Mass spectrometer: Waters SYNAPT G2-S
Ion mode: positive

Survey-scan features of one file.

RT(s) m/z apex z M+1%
521 685.3491 2.5e3 - -
521 678.3385 1.8e3 - -
521 767.3842 1.8e3 - -
521 769.3621 1.7e3 - -
521 147.0772 1.5e3 - -
521 746.3367 1.5e3 - -
521 760.3438 1.2e3 - -
525 760.3981 4.2e3 - -
525 726.3371 4.2e3 2 61
525 229.1409 3.7e3 - -
525 577.2931 2.3e3 - -
525 825.3742 2.1e3 - -
525 755.3600 1.6e3 - -
525 781.3618 1.4e3 - -
525 517.1403 1.3e3 - -
525 139.9879 1.3e3 - -
530 779.3867 1.1e4 - -
530 819.3817 6.9e3 3 100
530 812.3855 5.7e3 - -
530 551.2971 4.2e3 - -
530 112.9563 3.2e3 - -
530 846.4198 2.9e3 - -
530 301.0743 2.4e3 - -
530 564.2918 2.2e3 - -
530 612.2978 2.1e3 - -
530 805.0575 2.1e3 - -
530 671.3324 1.6e3 - -
530 615.3048 1.4e3 - -
530 794.3843 1.2e3 - -
530 666.3306 1.2e3 - -
534 308.0902 9.3e3 - -
534 279.0929 8.3e3 - -
534 571.3140 8.3e3 - -
534 179.0487 6.1e3 - -
534 678.3213 2.0e3 - -
534 664.3134 1.8e3 - -
534 675.3417 1.5e3 - -
534 643.3134 1.3e3 - -
534 194.1173 1.1e3 - -
538 478.2601 6.9e3 - -
538 631.3290 6.1e3 - -
538 640.8128 2.2e3 - -
538 722.3616 2.0e3 - -
538 777.3684 2.0e3 - -
538 683.3332 1.8e3 - -
538 785.3524 1.7e3 - -
538 652.3017 1.7e3 - -
538 597.3030 1.5e3 - -
538 214.9173 1.0e3 - -
543 365.2750 1.0e4 - -
543 629.8227 6.8e3 2 74
543 512.2582 2.2e3 - -
543 180.1024 2.1e3 - -
543 541.2688 2.0e3 - -
543 681.3488 1.7e3 - -
543 736.3383 1.4e3 - -
543 654.3337 1.4e3 - -
543 583.2877 1.3e3 - -
543 722.3748 1.2e3 - -
543 822.3852 1.1e3 - -
546 641.3188 2.9e3 - -
546 812.3720 1.8e3 - -
546 677.0003 1.3e3 - -
551 462.2638 4.7e3 - -
551 732.3734 3.2e3 - -
551 259.1427 3.1e3 - -
551 511.5107 1.4e3 - -
555 508.2566 4.9e3 - -
555 651.3435 3.7e3 - -
555 610.3086 3.7e3 - -
555 600.2819 3.6e3 - -
555 458.2360 3.4e3 - -
555 750.3590 2.4e3 - -
555 694.3455 2.2e3 - -
555 631.3132 1.7e3 - -
560 179.0485 5.5e3 - -
560 761.3481 2.2e3 - -
560 665.3438 2.1e3 - -
560 771.3549 2.1e3 - -
560 770.3595 1.6e3 - -
564 709.3454 2.8e3 - -
564 740.3578 2.2e3 - -
564 783.3893 1.9e3 - -
564 708.3488 1.8e3 - -
567 727.3548 7.4e3 - -
567 627.3465 6.3e3 - -
567 638.3346 5.3e3 - -
567 833.3964 3.9e3 - -
572 622.3216 7.3e3 - -
572 429.2092 7.3e3 - -
572 538.2812 6.6e3 - -
572 351.0164 4.7e3 - -
572 384.7711 4.2e3 - -
572 560.2598 4.1e3 - -
572 700.3437 1.9e3 - -
576 271.0596 4.1e3 - -
576 676.3377 2.5e3 - -
581 133.0634 1.1e4 - -
581 297.0579 4.2e3 - -
585 528.2627 7.2e3 - -
585 667.3279 5.6e3 - -
585 847.4043 3.0e3 - -
590 639.3155 4.2e3 - -
594 689.3516 1.1e4 - -
594 764.3714 5.5e3 - -
594 276.1256 4.8e3 - -
598 833.4070 1.1e4 - -
598 795.3951 9.8e3 - -
598 801.4012 7.9e3 - -
598 696.3530 7.2e3 - -
598 793.4092 5.7e3 - -
603 825.4019 8.5e3 - -
603 800.3885 5.8e3 - -
612 175.1118 1.1e4 - -
612 189.1272 9.9e3 - -
612 340.1567 9.3e3 - -
612 213.1268 8.2e3 - -
612 177.1274 7.9e3 - -
612 290.1412 4.0e3 - -
612 206.0478 3.8e3 - -
612 436.2502 3.7e3 - -
612 481.1901 2.7e3 - -
612 108.0115 2.4e3 - -
612 123.0807 2.3e3 - -
612 480.2201 2.0e3 - -
616 481.2423 1.1e4 - -
616 481.3148 1.1e4 - -
616 316.1567 1.0e4 - -
616 480.5795 1.0e4 - -
616 215.1426 7.8e3 - -
616 481.3366 6.1e3 - -
616 534.1956 3.3e3 - -
616 297.2200 2.8e3 - -
616 338.1412 2.8e3 - -
621 480.8861 3.3e3 - -
621 304.1559 1.8e3 - -
625 299.1384 1.1e4 - -
625 394.2031 4.4e3 - -
625 161.0959 2.6e3 - -
625 173.0957 2.5e3 - -
629 191.0852 1.1e4 - -
629 205.1005 1.1e4 - -
629 392.1876 1.1e4 - -
629 221.1320 1.0e4 - -
629 219.1165 8.8e3 - -
629 202.0777 8.7e3 - -
629 247.1475 7.7e3 - -
629 220.1236 7.0e3 - -
629 233.1323 6.9e3 - -
629 203.0847 6.7e3 - -
629 190.0761 5.9e3 - -
629 262.1687 5.1e3 - -
629 289.1943 4.0e3 - -
629 204.0888 3.4e3 - -
629 217.1004 3.2e3 - -
629 268.1780 2.2e3 - -
634 279.2096 9.9e3 1 23
634 463.1515 7.8e3 - -
634 208.1231 5.4e3 - -
634 144.0920 4.2e3 - -
634 264.1825 4.2e3 - -
634 222.1376 2.8e3 - -
634 330.1723 2.3e3 - -
637 170.1070 1.2e4 - -
637 168.0927 1.2e4 - -
637 255.1737 1.2e4 1 20
637 196.1229 1.1e4 - -
637 265.1944 1.0e4 - -
637 176.0621 9.9e3 - -
637 185.0958 9.4e3 - -
637 463.0971 9.2e3 1 37
637 192.0810 9.0e3 - -
637 328.1565 8.6e3 - -
637 462.8588 8.4e3 1 31
637 182.1067 7.9e3 - -
637 380.1873 7.5e3 - -
637 406.2030 7.4e3 - -
637 163.0542 7.3e3 - -
637 342.1721 7.1e3 - -
637 139.0543 6.4e3 - -
637 177.0690 6.3e3 - -
637 248.0947 6.2e3 - -
637 169.0645 6.1e3 - -
637 274.1099 5.4e3 - -
637 463.0529 5.4e3 - -
637 462.9793 5.2e3 - -
637 150.0465 5.0e3 - -
637 283.2050 4.8e3 - -
637 262.1101 4.7e3 - -
637 164.0614 4.5e3 - -
637 462.8051 4.3e3 - -
637 151.0538 3.7e3 - -
637 222.0793 3.5e3 - -
637 126.0465 3.1e3 - -
637 370.2029 2.7e3 - -
637 130.0762 2.7e3 - -
637 282.1926 2.2e3 - -
637 236.0948 1.9e3 - -
637 146.1046 1.7e3 - -
646 518.2262 5.6e3 - -
